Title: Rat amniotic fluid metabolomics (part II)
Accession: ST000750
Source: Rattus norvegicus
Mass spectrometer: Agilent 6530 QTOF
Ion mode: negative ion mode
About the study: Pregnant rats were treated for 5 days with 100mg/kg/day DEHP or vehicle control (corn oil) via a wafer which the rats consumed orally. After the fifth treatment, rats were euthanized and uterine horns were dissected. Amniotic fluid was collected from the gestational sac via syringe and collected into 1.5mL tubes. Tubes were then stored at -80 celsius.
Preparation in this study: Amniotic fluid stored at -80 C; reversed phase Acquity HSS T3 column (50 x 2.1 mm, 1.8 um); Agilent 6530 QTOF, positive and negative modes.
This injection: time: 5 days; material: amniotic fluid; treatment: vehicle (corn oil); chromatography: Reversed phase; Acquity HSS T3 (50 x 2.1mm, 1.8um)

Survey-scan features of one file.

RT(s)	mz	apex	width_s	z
1327	630.238	1.7e3	3	1
1327	654.236	1.7e3	3	1
1327	558.237	1.6e3	4	-
1327	333.220	1.3e3	7	-
1327	694.273	1.2e3	2	-
1327	995.611	1.8e3	3	1
1327	794.593	1.3e3	3	1
1327	357.216	1.1e3	5	-
1327	728.248	1.0e3	7	-
1328	443.245	2.1e3	3	-
1328	670.288	2.1e3	4	1
1328	598.291	1.8e3	3	1
1328	153.868	1.3e3	34	-
1328	497.202	1.0e3	7	-
1328	480.314	9.0e2	3	-
1328	445.244	9.3e2	2	1
1329	552.332	1.7e3	3	-
1329	429.218	1.3e3	8	-
1329	967.004	1.2e3	62	-
1330	213.184	1.7e3	3	-
1330	221.947	1.1e3	12	-
1330	279.870	1.1e3	4	-
1330	435.235	9.9e2	8	-
1330	257.212	9.2e2	5	-
1331	347.258	1.2e3	3	-
1331	400.218	9.6e2	2	-
1331	492.119	1.0e3	4	-
1332	102.947	3.3e3	6	-
1332	269.837	1.1e3	4	-
1332	309.172	1.7e3	7	-
1332	232.916	1.6e3	9	-
1332	361.203	1.3e3	6	-
1333	372.900	1.5e3	8	-
1333	508.875	1.2e3	7	-
1333	284.876	1.1e3	6	-
1333	502.294	1.1e3	4	-
1333	300.901	1.0e3	6	-
1333	446.904	9.4e2	7	-
1333	246.888	9.4e2	15	-
1334	201.889	2.3e3	73	-
1334	502.153	1.6e3	3	-
1334	614.344	3.1e3	4	-
1334	162.839	2.2e3	97	-
1335	680.243	1.1e3	4	-
1335	738.275	4.3e3	4	1
1335	159.947	2.7e3	5	-
1335	660.259	2.7e3	4	1
1335	688.261	2.2e3	4	1
1335	165.895	2.2e3	38	-
1335	796.230	1.2e3	4	1
1335	694.264	1.2e3	5	1
1335	457.140	9.5e2	4	-
1335	669.397	9.5e2	2	-
1336	480.309	4.3e3	4	1
1336	115.956	2.2e3	6	-
1336	744.290	2.1e3	4	1
1336	666.276	2.0e3	5	1
1336	599.291	2.0e3	3	-
1336	401.217	1.5e3	3	-
1336	172.869	1.2e3	31	-
1336	215.032	1.2e3	6	-
1336	255.233	1.1e3	12	-
1336	766.555	9.8e2	2	-
1336	806.262	2.4e3	4	1
1336	728.244	2.0e3	4	-
1336	413.241	1.7e3	5	-
1336	498.188	1.3e3	6	1
1336	211.918	1.2e3	17	-
1336	231.931	1.1e3	5	-
1336	710.244	1.1e3	5	-
1336	874.252	1.0e3	5	-
1337	556.318	2.5e3	4	1
1337	520.264	1.8e3	4	-
1337	85.947	1.3e3	5	-
1337	295.227	1.2e3	3	-
1337	281.862	1.0e3	10	-
1338	313.272	2.7e3	5	-
1338	580.313	1.8e3	3	-
1338	450.267	1.8e3	3	1
1338	502.293	3.9e3	3	-
1338	203.886	1.6e3	61	-
1338	149.918	1.1e3	49	-
1338	215.870	1.0e3	11	-
1338	658.335	9.9e2	2	-
1338	104.953	9.0e2	6	-
1339	251.201	1.7e3	3	-
1339	460.282	1.2e3	4	-
1339	345.243	2.2e3	2	-
1339	388.298	1.5e3	3	-
1339	309.173	1.2e3	8	-
1340	102.946	3.1e3	4	-
1340	398.326	2.2e3	3	1
1340	300.902	1.1e3	5	-
1340	279.163	1.1e3	21	-
1340	604.315	9.0e2	3	-
1341	269.839	9.1e2	9	-
1342	386.282	2.0e3	4	1
1342	518.152	1.5e3	11	1
1342	190.927	1.2e3	10	-
1342	396.311	1.0e3	4	-
1342	580.318	2.2e3	4	-
1342	504.145	1.8e3	15	-
1342	658.328	1.2e3	3	-
1342	162.932	1.0e3	22	-
1342	582.317	9.1e2	4	-
1343	696.305	3.9e3	4	1
1343	638.278	3.7e3	4	1
1343	624.306	3.3e3	4	1
1343	502.292	2.8e3	4	-
1343	764.290	2.6e3	3	-
1343	494.107	1.8e3	9	1
1343	506.131	1.5e3	16	1
1343	506.325	1.4e3	4	-
1343	770.312	1.1e3	3	-
1343	283.263	9.6e2	13	-
1343	720.291	9.1e2	4	-
1343	652.294	3.5e3	4	1
1343	702.322	3.0e3	3	1
1343	502.151	2.5e3	15	-
1343	421.202	1.9e3	3	-
1343	692.294	1.5e3	3	1
1343	832.281	1.4e3	3	-
1343	566.137	1.0e3	17	-
1343	400.218	9.1e2	6	-
1343	754.264	9.0e2	3	-
1344	546.283	2.5e3	3	-
1344	192.928	2.1e3	21	-
1344	578.218	1.1e3	2	-
1344	686.282	1.1e3	4	-
1344	536.256	9.7e2	3	-
1344	474.201	9.1e2	4	1
1344	508.124	1.4e3	10	-
1344	175.958	1.1e3	9	-
1345	102.933	2.9e3	9	-
1345	379.152	9.2e2	7	-
1345	251.201	1.8e3	3	-
1345	188.903	9.1e2	14	-
1346	307.204	1.9e3	3	-
1346	640.360	1.6e3	4	-
1346	329.185	1.5e3	5	-
1346	552.309	1.2e3	3	-
1346	309.189	9.7e2	5	-
1346	407.205	9.6e2	3	-
1346	355.073	1.8e3	4	-
1346	478.389	1.7e3	3	-
1346	623.092	1.2e3	6	-
1347	477.393	4.5e3	3	-
1347	365.105	4.2e3	3	1
1347	363.176	3.8e3	3	-
1347	538.334	3.3e3	2	-
1347	607.347	3.0e3	3	-
1347	493.134	2.7e3	4	-
1347	347.122	2.5e3	4	-
1347	348.103	2.3e3	4	-
1347	357.072	2.2e3	3	-
1347	337.206	2.2e3	3	-
1347	377.129	2.2e3	3	-
1347	582.358	2.1e3	3	-
1347	198.931	1.9e3	43	-
1347	559.330	1.8e3	3	-
1347	583.369	1.7e3	2	-
1347	675.339	1.7e3	3	-
1347	287.158	1.7e3	3	-
1347	431.173	1.6e3	4	-
1347	561.122	1.6e3	5	-
1347	415.122	1.6e3	4	-
1347	455.410	1.6e3	2	-
1347	487.117	1.6e3	4	-
1347	381.135	1.5e3	3	-
1347	524.334	1.4e3	3	-
1347	414.138	1.4e3	3	-
1347	372.130	1.3e3	3	-
1347	323.190	1.3e3	3	-
1347	427.254	1.2e3	7	-
1347	625.320	1.1e3	3	-
1347	669.323	1.0e3	3	-
1347	443.244	9.9e2	3	-
1347	739.536	9.7e2	2	-
1347	359.068	9.7e2	3	-
1347	743.327	9.6e2	3	-
1347	789.553	9.6e2	3	-
1347	297.156	1.4e3	4	-
1347	443.115	1.4e3	5	-
1347	555.109	1.2e3	5	-
1347	353.076	1.2e3	3	-
1347	483.108	9.9e2	4	-
1347	355.143	9.5e2	3	-
1348	423.275	3.9e3	3	1
1348	606.333	1.4e3	3	-
1348	629.107	8.9e2	4	-
1348	399.273	2.2e3	2	-
1348	653.406	1.2e3	3	-
1349	554.346	3.6e3	2	1
1349	232.916	1.3e3	12	-
1349	488.153	1.1e3	7	-
1350	540.333	1.5e3	6	-
1350	102.954	2.8e3	9	-
1350	101.024	2.6e3	91	-
1350	395.247	1.4e3	6	-
1350	712.442	1.4e3	4	1
